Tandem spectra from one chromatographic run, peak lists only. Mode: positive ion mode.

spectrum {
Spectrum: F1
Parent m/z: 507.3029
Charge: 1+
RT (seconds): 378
97.0284	100
104.9680	3
164.9890	7
194.9994	27
237.0103	15
507.3021	83
}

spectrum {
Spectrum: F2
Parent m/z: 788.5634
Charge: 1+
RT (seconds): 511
113.1363	4
184.0730	12
347.2185	43
519.9369	4
547.3997	7
642.5884	4
701.4958	100
788.5679	15
}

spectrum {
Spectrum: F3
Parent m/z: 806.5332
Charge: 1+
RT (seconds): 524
104.9925	12
116.9921	7
120.9871	9
159.0028	8
160.0344	15
160.9821	8
184.0735	20
650.5213	7
806.5366	100
}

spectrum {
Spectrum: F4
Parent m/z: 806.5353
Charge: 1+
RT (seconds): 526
104.9923	11
116.9925	5
120.9871	6
127.1498	4
160.0346	13
160.9822	9
184.0734	14
301.2085	5
306.9796	4
562.2999	6
627.3046	4
788.5300	4
806.5352	100
}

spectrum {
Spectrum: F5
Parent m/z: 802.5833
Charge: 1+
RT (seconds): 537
140.0681	9
184.0735	6
202.0927	3
309.9918	3
347.2187	40
398.9538	4
459.2784	4
561.4144	7
659.4905	6
681.5456	8
699.5210	5
715.5114	100
802.5833	14
}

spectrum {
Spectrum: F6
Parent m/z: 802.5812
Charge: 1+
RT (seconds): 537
85.0285	5
113.0597	6
184.0738	4
347.2197	36
561.4151	6
659.4838	4
681.5395	4
699.5168	4
715.5112	100
802.5834	18
}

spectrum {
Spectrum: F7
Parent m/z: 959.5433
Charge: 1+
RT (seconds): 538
444.2126	26
535.2164	7
563.2108	11
576.2010	7
579.2001	9
589.1937	23
607.2011	45
621.2194	20
639.2300	100
681.2419	10
}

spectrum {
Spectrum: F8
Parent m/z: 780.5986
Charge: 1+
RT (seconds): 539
144.1018	14
162.1122	3
236.1492	76
252.1447	3
289.2168	5
456.3683	9
474.3781	11
506.3475	12
524.3575	31
762.5874	100
}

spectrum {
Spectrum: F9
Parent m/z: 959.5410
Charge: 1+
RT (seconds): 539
224.0984	4
268.1902	4
340.1127	4
402.1989	4
409.2605	4
426.2061	4
444.2129	20
507.2224	8
545.2151	5
563.2152	10
579.2048	9
589.1937	29
607.2039	68
621.2192	21
635.6519	4
635.9203	4
639.2296	100
649.2236	6
656.1985	4
678.8421	4
681.2393	22
935.1621	4
}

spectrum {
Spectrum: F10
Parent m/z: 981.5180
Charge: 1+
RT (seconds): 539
360.2375	6
422.4195	7
517.9989	6
526.1908	7
545.1992	6
567.1849	100
585.1967	8
589.1963	28
611.1697	11
621.2181	16
629.1815	12
643.2061	9
661.2109	10
664.0366	6
671.1965	55
703.2241	41
858.9586	7
}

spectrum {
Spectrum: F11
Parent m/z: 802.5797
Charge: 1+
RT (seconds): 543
113.0576	3
347.2192	33
459.2724	4
561.4116	6
715.5111	100
743.5040	4
802.5809	15
}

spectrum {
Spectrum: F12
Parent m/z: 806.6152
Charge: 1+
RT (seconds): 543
110.9331	5
144.1019	14
161.1136	5
165.1274	5
236.1498	28
256.8291	5
325.8792	5
421.3035	5
482.3853	5
494.4846	6
500.3965	12
524.3563	16
788.6033	100
806.6155	51
}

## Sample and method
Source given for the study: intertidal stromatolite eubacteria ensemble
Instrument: Q Exactive
Preparation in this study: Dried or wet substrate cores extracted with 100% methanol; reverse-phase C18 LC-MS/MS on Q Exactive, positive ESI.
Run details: time: day 1; core depth: bottom; material: stromatolite substrate core; extract: methanol (100%); setting: Middle of pool; method: C18 reverse phase, positive ESI, Q Exactive
Project: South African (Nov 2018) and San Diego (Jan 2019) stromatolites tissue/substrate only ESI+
